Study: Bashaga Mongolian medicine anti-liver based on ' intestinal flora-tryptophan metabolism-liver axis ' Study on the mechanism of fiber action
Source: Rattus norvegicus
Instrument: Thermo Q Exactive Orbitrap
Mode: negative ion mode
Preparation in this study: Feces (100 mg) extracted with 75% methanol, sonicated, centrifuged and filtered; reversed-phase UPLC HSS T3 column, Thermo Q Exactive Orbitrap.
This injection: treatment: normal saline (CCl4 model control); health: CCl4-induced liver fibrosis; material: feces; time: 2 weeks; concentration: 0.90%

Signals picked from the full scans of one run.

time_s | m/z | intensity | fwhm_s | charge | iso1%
333 | 199.804 | 3.8e6 | 122 | - | -
333 | 201.801 | 7.7e5 | 122 | - | -
333 | 311.223 | 5.4e5 | 11 | 1 | 17
335 | 313.238 | 1.9e6 | 9 | 1 | 20
337 | 580.328 | 5.0e5 | 9 | 1 | 34
339 | 315.254 | 1.4e6 | 15 | 1 | 21
344 | 309.171 | 2.0e6 | 9 | 1 | 19
346 | 473.327 | 7.0e6 | 9 | 1 | 33
346 | 391.285 | 4.0e6 | 13 | 1 | 24
346 | 536.323 | 5.4e5 | 9 | 1 | 34
348 | 487.343 | 5.3e5 | 13 | 1 | 28
350 | 424.247 | 4.2e6 | 9 | 1 | 21
350 | 645.494 | 5.0e5 | 9 | - | -
353 | 389.200 | 5.5e5 | 9 | 1 | 17
355 | 420.250 | 6.5e5 | 9 | 1 | 23
355 | 374.245 | 5.7e5 | 7 | - | -
357 | 453.232 | 5.9e5 | 11 | 1 | 24
357 | 580.328 | 5.8e5 | 11 | 1 | 34
361 | 438.262 | 2.3e6 | 11 | - | -
361 | 321.207 | 9.5e5 | 9 | 1 | 20
363 | 239.129 | 1.8e6 | 9 | 1 | 13
363 | 195.138 | 1.5e6 | 9 | 1 | 10
368 | 293.176 | 8.2e5 | 11 | 1 | 17
370 | 313.238 | 1.2e6 | 17 | 1 | 20
370 | 115.919 | 5.8e5 | 24 | - | -
374 | 389.270 | 1.6e6 | 13 | 1 | 29
374 | 535.273 | 9.4e5 | 11 | 1 | 32
376 | 457.332 | 5.7e6 | 9 | 1 | 32
379 | 471.311 | 1.2e6 | 9 | 1 | 31
379 | 450.262 | 6.4e5 | 15 | 1 | 24
381 | 214.879 | 2.3e6 | 113 | - | -
381 | 216.876 | 7.0e5 | 113 | - | -
387 | 438.262 | 1.5e7 | 11 | 1 | 23
387 | 241.899 | 5.7e6 | 67 | 1 | 2
387 | 195.905 | 2.8e6 | 67 | - | -
387 | 146.938 | 2.5e6 | 169 | - | -
387 | 476.278 | 2.0e6 | 9 | 1 | 26
387 | 122.893 | 1.1e6 | 48 | - | -
387 | 336.859 | 1.0e6 | 24 | 1 | 8
387 | 538.187 | 9.0e5 | 9 | 1 | 24
387 | 307.856 | 4.9e5 | 43 | - | -
387 | 213.916 | 4.8e5 | 72 | - | -
389 | 102.947 | 5.0e5 | 87 | - | -
394 | 243.899 | 1.4e6 | 54 | - | -
394 | 564.331 | 1.2e6 | 9 | 1 | 32
394 | 115.919 | 9.9e5 | 26 | - | -
394 | 245.894 | 5.1e5 | 52 | - | -
396 | 134.893 | 6.2e5 | 15 | - | -
396 | 479.301 | 6.2e5 | 9 | - | -
396 | 588.330 | 5.9e5 | 9 | - | -
400 | 146.965 | 3.3e6 | 13 | - | -
400 | 337.205 | 1.9e6 | 11 | 1 | 17
400 | 476.278 | 1.5e6 | 9 | 1 | 26
400 | 427.262 | 1.1e6 | 9 | 1 | 24
400 | 849.624 | 9.3e5 | 6 | 1 | 66
402 | 391.285 | 5.1e7 | 9 | 1 | 26
402 | 783.577 | 6.8e6 | 9 | 1 | 55
402 | 437.291 | 5.2e6 | 9 | 1 | 30
402 | 307.191 | 3.7e6 | 11 | 1 | 17
402 | 491.210 | 2.6e6 | 9 | 1 | 29
402 | 459.273 | 1.4e6 | 11 | 1 | 28
402 | 805.559 | 9.5e5 | 9 | 1 | 40
405 | 580.328 | 1.6e6 | 13 | 1 | 38
405 | 781.561 | 8.3e5 | 6 | 1 | 53
405 | 136.890 | 7.0e5 | 13 | - | -
405 | 432.056 | 6.0e5 | 11 | - | -
407 | 389.270 | 1.7e7 | 9 | 1 | 27
407 | 564.331 | 2.5e6 | 11 | 1 | 32
407 | 489.195 | 6.1e5 | 9 | 1 | 29
407 | 457.257 | 5.8e5 | 6 | 1 | 30
407 | 435.275 | 5.8e5 | 9 | - | -
409 | 315.254 | 1.1e6 | 9 | - | -
409 | 535.273 | 6.6e5 | 11 | 1 | 28
411 | 215.009 | 8.2e5 | 391 | - | -
413 | 363.221 | 2.1e6 | 11 | 1 | 20
415 | 241.899 | 4.2e6 | 78 | - | -
415 | 224.908 | 8.0e5 | 109 | - | -
418 | 455.317 | 4.9e6 | 9 | 1 | 34
418 | 473.327 | 1.2e6 | 9 | 1 | 28
424 | 190.928 | 2.1e6 | 122 | 1 | 3
424 | 195.905 | 2.0e6 | 74 | 1 | 3
426 | 197.807 | 7.9e6 | 122 | 1 | 2
426 | 214.879 | 2.2e6 | 83 | 1 | 4
426 | 115.919 | 1.5e6 | 39 | - | -
428 | 146.965 | 5.5e6 | 9 | - | -
428 | 134.893 | 3.3e6 | 9 | - | -
428 | 634.205 | 1.7e6 | 7 | 1 | 39
428 | 520.266 | 1.4e6 | 9 | 1 | 20
428 | 168.886 | 1.0e6 | 81 | - | -
428 | 136.890 | 1.0e6 | 9 | - | -
428 | 537.256 | 7.5e5 | 11 | 1 | 28
428 | 224.826 | 6.9e5 | 135 | - | -
428 | 222.829 | 6.6e5 | 135 | - | -
428 | 598.228 | 6.2e5 | 9 | 1 | 47
428 | 638.199 | 5.1e5 | 7 | - | -
428 | 143.864 | 5.0e5 | 11 | - | -
431 | 452.278 | 4.1e7 | 9 | 1 | 24
431 | 373.205 | 3.2e6 | 22 | 1 | 21
431 | 552.203 | 1.7e6 | 9 | 1 | 27
431 | 349.238 | 1.2e6 | 9 | - | -
433 | 311.223 | 1.6e6 | 9 | 1 | 18
435 | 102.947 | 5.4e5 | 74 | - | -
437 | 271.228 | 6.4e5 | 11 | 1 | 18
439 | 540.331 | 8.0e6 | 9 | 1 | 29
439 | 478.294 | 1.1e6 | 9 | 1 | 26
444 | 309.207 | 5.3e5 | 9 | - | -
448 | 566.346 | 8.6e5 | 9 | 1 | 29
450 | 295.228 | 1.3e6 | 9 | 1 | 21
452 | 478.294 | 2.2e6 | 11 | 1 | 26
455 | 455.317 | 1.3e6 | 17 | 1 | 34
457 | 436.283 | 1.8e6 | 9 | 1 | 23
459 | 457.333 | 6.7e5 | 11 | 1 | 31
459 | 523.313 | 5.9e5 | 9 | 1 | 26
463 | 566.346 | 3.4e6 | 9 | 1 | 29
465 | 233.154 | 1.2e6 | 9 | 1 | 12
468 | 363.254 | 1.3e6 | 9 | 1 | 22
474 | 365.237 | 1.1e6 | 9 | 1 | 21
474 | 466.294 | 1.0e6 | 9 | 1 | 21
476 | 297.244 | 1.8e7 | 9 | 1 | 19
476 | 397.168 | 1.0e6 | 11 | 1 | 22
476 | 328.249 | 9.3e5 | 11 | - | -
476 | 422.108 | 5.6e5 | 11 | 1 | 21
479 | 462.299 | 9.4e5 | 9 | 1 | 27
483 | 476.278 | 8.0e5 | 11 | 1 | 26
487 | 407.317 | 1.5e6 | 9 | 1 | 31
487 | 363.221 | 9.9e5 | 11 | 1 | 21
496 | 457.332 | 1.2e6 | 9 | 1 | 30
498 | 385.275 | 6.0e5 | 9 | 1 | 29
500 | 349.275 | 5.6e5 | 7 | - | -
502 | 377.270 | 6.0e6 | 9 | 1 | 26
502 | 407.317 | 2.1e6 | 9 | 1 | 26
502 | 537.328 | 1.9e6 | 11 | 1 | 29
502 | 144.922 | 7.8e5 | 52 | - | -
502 | 375.254 | 5.9e5 | 9 | 1 | 24
505 | 299.096 | 5.1e5 | 7 | - | -
507 | 361.275 | 7.3e5 | 9 | 1 | 27
509 | 563.343 | 6.4e5 | 9 | 1 | 30
515 | 265.148 | 8.2e5 | 13 | 1 | 12
515 | 100.932 | 5.4e5 | 26 | - | -
520 | 269.212 | 5.2e6 | 9 | 1 | 17
522 | 480.310 | 2.1e6 | 9 | 1 | 22
524 | 441.301 | 9.6e5 | 9 | - | -
524 | 563.343 | 7.6e5 | 11 | 1 | 29
526 | 299.259 | 5.4e7 | 9 | 1 | 20
526 | 134.893 | 2.2e7 | 11 | - | -
526 | 399.184 | 1.5e7 | 9 | 1 | 26
526 | 135.894 | 2.5e6 | 9 | 1 | 8
526 | 484.162 | 2.4e6 | 9 | 1 | 31
526 | 367.246 | 1.9e6 | 9 | 1 | 22
526 | 424.124 | 1.4e6 | 9 | 1 | 26
526 | 460.101 | 1.3e6 | 9 | 1 | 24
526 | 132.899 | 9.1e5 | 6 | - | -
526 | 561.386 | 8.5e5 | 6 | - | -
526 | 397.190 | 7.7e5 | 9 | - | -
526 | 418.158 | 7.4e5 | 9 | - | -
526 | 382.182 | 6.8e5 | 9 | 1 | 21
526 | 297.153 | 6.7e5 | 19 | 1 | 19
526 | 435.234 | 5.9e5 | 9 | - | -
526 | 471.348 | 5.6e5 | 9 | 1 | 27
526 | 434.153 | 5.3e5 | 9 | - | -
528 | 146.965 | 8.2e6 | 9 | - | -
528 | 136.891 | 7.1e6 | 9 | - | -
528 | 243.899 | 5.0e6 | 32 | - | -
528 | 604.194 | 3.0e6 | 9 | 1 | 31
528 | 245.895 | 1.9e6 | 32 | - | -
528 | 568.217 | 1.5e6 | 9 | 1 | 35
528 | 117.927 | 1.2e6 | 39 | 1 | 7
528 | 608.188 | 9.1e5 | 9 | 1 | 36
528 | 216.880 | 9.1e5 | 9 | - | -
528 | 161.913 | 7.6e5 | 11 | - | -
528 | 150.888 | 7.3e5 | 9 | - | -
528 | 132.867 | 6.9e5 | 11 | - | -
528 | 116.920 | 6.6e5 | 15 | - | -
528 | 403.285 | 6.3e5 | 15 | - | -
528 | 153.867 | 6.2e5 | 9 | - | -
528 | 218.876 | 5.2e5 | 9 | - | -
528 | 135.970 | 4.8e5 | 11 | - | -
528 | 481.170 | 4.8e5 | 6 | - | -
531 | 441.231 | 6.6e5 | 13 | 1 | 26
533 | 353.212 | 1.3e6 | 7 | - | -
537 | 391.285 | 2.6e6 | 9 | 1 | 26
537 | 363.290 | 2.3e6 | 9 | 1 | 24
537 | 568.362 | 1.9e6 | 9 | 1 | 28
539 | 521.333 | 8.5e5 | 11 | 1 | 34
539 | 117.928 | 6.7e5 | 15 | - | -
545 | 295.228 | 1.1e6 | 8 | 1 | 17
545 | 297.243 | 5.3e5 | 10 | - | -
548 | 477.343 | 1.4e6 | 8 | 1 | 30
548 | 397.169 | 1.2e6 | 8 | 1 | 27
550 | 557.294 | 2.5e6 | 6 | 1 | 39
550 | 117.927 | 1.3e6 | 68 | - | -
550 | 128.009 | 1.3e6 | 36 | - | -
550 | 100.932 | 1.1e6 | 23 | - | -
550 | 464.314 | 9.5e5 | 8 | 1 | 24
550 | 433.332 | 6.8e5 | 11 | 1 | 28
550 | 582.233 | 6.6e5 | 11 | 1 | 38
550 | 469.257 | 5.6e5 | 13 | 1 | 22
550 | 494.334 | 5.0e5 | 8 | - | -
552 | 146.965 | 1.6e7 | 8 | - | -
552 | 134.893 | 1.6e7 | 11 | - | -
552 | 136.891 | 5.2e6 | 11 | - | -
552 | 271.228 | 4.2e6 | 8 | 1 | 17
552 | 135.894 | 1.8e6 | 11 | 1 | 6
552 | 132.899 | 8.0e5 | 11 | - | -
552 | 216.880 | 7.2e5 | 11 | - | -
556 | 521.333 | 6.5e5 | 9 | 1 | 29
558 | 595.385 | 5.6e5 | 9 | 1 | 36
563 | 435.348 | 1.3e6 | 8 | 1 | 26
566 | 389.306 | 1.1e6 | 14 | 1 | 27
568 | 100.932 | 8.7e5 | 15 | - | -
568 | 403.285 | 8.3e5 | 6 | 1 | 27
571 | 405.301 | 4.9e6 | 6 | 1 | 27
573 | 136.891 | 2.8e6 | 24 | - | -
573 | 453.195 | 2.2e6 | 9 | 1 | 31
573 | 401.143 | 1.7e6 | 6 | 1 | 26
573 | 547.349 | 7.8e5 | 11 | 1 | 32
573 | 478.135 | 6.6e5 | 9 | 1 | 24
573 | 514.111 | 5.6e5 | 9 | 1 | 23
575 | 377.306 | 1.1e6 | 6 | 1 | 28
575 | 116.920 | 6.5e5 | 13 | - | -
579 | 545.392 | 4.8e6 | 9 | 1 | 30
579 | 518.373 | 1.3e6 | 9 | 1 | 30
579 | 528.402 | 1.3e6 | 7 | 1 | 30
579 | 365.237 | 6.4e5 | 17 | 1 | 22
581 | 271.228 | 4.9e6 | 9 | 1 | 15
581 | 377.143 | 1.7e6 | 9 | 1 | 24
583 | 439.285 | 1.2e6 | 9 | 1 | 32
583 | 285.244 | 9.9e5 | 9 | 1 | 18
588 | 473.327 | 7.2e5 | 9 | - | -
588 | 623.416 | 5.9e5 | 9 | 1 | 40
592 | 327.127 | 7.7e5 | 9 | 1 | 13
594 | 441.301 | 3.6e6 | 8 | 1 | 31
596 | 134.894 | 4.3e6 | 8 | - | -
596 | 128.009 | 9.0e5 | 28 | - | -
598 | 434.273 | 5.0e5 | 9 | 1 | 29
601 | 297.243 | 9.8e5 | 11 | 1 | 20
603 | 427.158 | 1.5e6 | 9 | 1 | 29
605 | 116.920 | 1.2e6 | 9 | - | -
605 | 417.301 | 5.6e5 | 9 | - | -
607 | 391.322 | 7.4e6 | 9 | 1 | 25
607 | 353.142 | 1.1e6 | 8 | 1 | 17
607 | 437.327 | 6.5e5 | 11 | 1 | 28
613 | 339.233 | 5.6e7 | 8 | 1 | 26
615 | 128.009 | 1.4e6 | 15 | - | -
615 | 426.302 | 6.9e5 | 9 | - | -
618 | 403.158 | 5.3e6 | 9 | 1 | 29
618 | 136.890 | 2.8e6 | 11 | - | -
618 | 117.927 | 1.7e6 | 17 | - | -
618 | 488.136 | 5.7e5 | 9 | - | -
620 | 341.142 | 3.3e6 | 8 | 1 | 17
620 | 116.920 | 2.9e6 | 30 | - | -
620 | 100.932 | 2.2e6 | 34 | - | -
620 | 392.317 | 6.4e5 | 13 | 1 | 28
622 | 216.853 | 5.5e5 | 98 | - | -
626 | 429.174 | 2.0e6 | 6 | 1 | 41
626 | 135.894 | 1.4e6 | 9 | - | -
626 | 135.970 | 6.7e5 | 23 | - | -
628 | 379.158 | 3.2e7 | 9 | 1 | 29
628 | 116.927 | 2.3e7 | 83 | - | -
628 | 455.211 | 3.0e6 | 9 | 1 | 31
628 | 117.927 | 2.5e6 | 11 | 1 | 7
628 | 128.009 | 1.7e6 | 21 | - | -
628 | 377.164 | 1.6e6 | 9 | 1 | 21
628 | 464.135 | 1.4e6 | 13 | 1 | 24
628 | 114.933 | 1.1e6 | 64 | - | -
628 | 398.132 | 1.1e6 | 11 | 1 | 24
628 | 112.984 | 9.4e5 | 45 | - | -
628 | 117.918 | 7.5e5 | 30 | - | -
628 | 132.899 | 6.4e5 | 13 | - | -
628 | 395.153 | 6.2e5 | 9 | 1 | 30
628 | 118.926 | 5.3e5 | 34 | - | -
628 | 248.960 | 5.2e5 | 11 | - | -
630 | 134.893 | 1.2e7 | 23 | - | -
630 | 136.891 | 4.1e6 | 13 | - | -
630 | 341.142 | 1.2e6 | 8 | - | -
630 | 132.922 | 1.1e6 | 42 | - | -
630 | 475.343 | 6.7e5 | 11 | 1 | 31
633 | 431.316 | 1.1e6 | 8 | 1 | 35
641 | 117.927 | 1.7e6 | 21 | - | -
647 | 567.463 | 6.4e5 | 6 | 1 | 42
654 | 132.899 | 5.5e5 | 23 | - | -
656 | 405.174 | 7.9e5 | 8 | 1 | 26
658 | 136.891 | 6.4e6 | 9 | - | -
658 | 135.894 | 2.4e6 | 17 | 1 | 5
658 | 128.009 | 2.3e6 | 53 | 1 | 4
658 | 212.987 | 1.0e6 | 51 | - | -
658 | 201.905 | 8.4e5 | 77 | - | -
658 | 129.975 | 7.8e5 | 81 | - | -
658 | 117.918 | 7.1e5 | 21 | - | -
660 | 545.258 | 6.3e5 | 6 | - | -
662 | 445.332 | 1.8e6 | 9 | - | -
667 | 100.932 | 6.4e6 | 26 | - | -
667 | 116.920 | 4.4e6 | 11 | - | -
667 | 311.169 | 2.8e6 | 30 | 1 | 18
667 | 117.927 | 2.1e6 | 38 | - | -
667 | 440.136 | 9.1e5 | 6 | 1 | 26
667 | 101.932 | 8.7e5 | 19 | 1 | 7
669 | 355.158 | 8.1e6 | 6 | 1 | 24
675 | 136.891 | 7.7e6 | 13 | - | -
675 | 419.353 | 2.5e6 | 9 | 1 | 32
675 | 132.922 | 1.7e6 | 28 | - | -
675 | 234.819 | 1.3e6 | 41 | - | -
675 | 511.310 | 6.0e5 | 15 | 1 | 27
677 | 132.899 | 1.1e6 | 28 | - | -
679 | 134.893 | 2.5e7 | 28 | - | -
679 | 381.174 | 1.4e7 | 9 | 1 | 26
679 | 135.894 | 2.8e6 | 19 | 1 | 7
679 | 466.151 | 1.3e6 | 9 | 1 | 26
679 | 264.944 | 9.4e5 | 17 | - | -
679 | 379.179 | 7.5e5 | 9 | - | -
681 | 115.919 | 4.1e7 | 47 | 1 | 0
681 | 116.920 | 5.1e6 | 15 | 1 | 7
681 | 165.018 | 3.5e6 | 32 | 1 | 8
681 | 132.922 | 2.0e6 | 21 | - | -
681 | 121.028 | 9.7e5 | 26 | 1 | 11
681 | 249.997 | 9.0e5 | 90 | - | -
681 | 101.932 | 8.4e5 | 23 | - | -
684 | 144.922 | 9.1e6 | 68 | 1 | 1
684 | 113.925 | 1.8e6 | 38 | - | -
684 | 145.923 | 1.1e6 | 51 | - | -
690 | 497.258 | 4.8e5 | 9 | - | -
692 | 200.858 | 2.3e6 | 36 | - | -
692 | 201.858 | 6.3e5 | 30 | 1 | 4
694 | 106.040 | 8.3e5 | 9 | - | -
696 | 116.920 | 2.6e6 | 24 | - | -
696 | 312.836 | 8.9e5 | 75 | 1 | 22
703 | 481.299 | 9.3e5 | 17 | 1 | 33
703 | 532.925 | 5.6e5 | 21 | 1 | 12
705 | 135.894 | 8.8e5 | 17 | - | -
705 | 105.959 | 6.5e5 | 32 | - | -
714 | 401.899 | 1.7e6 | 75 | - | -
714 | 231.943 | 1.7e6 | 86 | - | -
722 | 297.243 | 1.2e6 | 9 | 1 | 18
724 | 486.876 | 1.3e6 | 77 | - | -
724 | 316.921 | 8.5e5 | 77 | - | -
729 | 106.040 | 5.9e5 | 9 | - | -
733 | 243.899 | 1.8e7 | 60 | 1 | 0
733 | 146.965 | 1.1e7 | 96 | - | -
733 | 135.970 | 3.8e6 | 32 | 1 | 2
733 | 116.920 | 3.1e6 | 9 | - | -
733 | 571.854 | 1.3e6 | 66 | 1 | 4
733 | 247.892 | 9.3e5 | 58 | - | -
735 | 141.923 | 1.7e6 | 21 | - | -
735 | 105.959 | 1.6e6 | 39 | - | -
735 | 656.831 | 6.9e5 | 60 | - | -
737 | 106.040 | 1.1e6 | 9 | - | -
739 | 149.993 | 6.1e6 | 41 | 1 | 5
739 | 136.890 | 2.2e6 | 15 | - | -
741 | 161.913 | 4.2e6 | 39 | - | -
741 | 135.894 | 7.7e5 | 32 | - | -
741 | 293.179 | 6.2e5 | 17 | 1 | 15
741 | 162.913 | 5.1e5 | 36 | - | -
761 | 314.879 | 6.3e5 | 32 | 1 | 11
763 | 484.834 | 5.6e5 | 30 | 1 | 15
767 | 234.819 | 2.1e6 | 26 | - | -
767 | 135.894 | 9.0e5 | 19 | - | -
767 | 117.918 | 8.7e5 | 34 | - | -
767 | 236.817 | 7.1e5 | 26 | - | -
771 | 525.289 | 8.8e5 | 11 | 1 | 37
771 | 101.932 | 6.2e5 | 52 | - | -
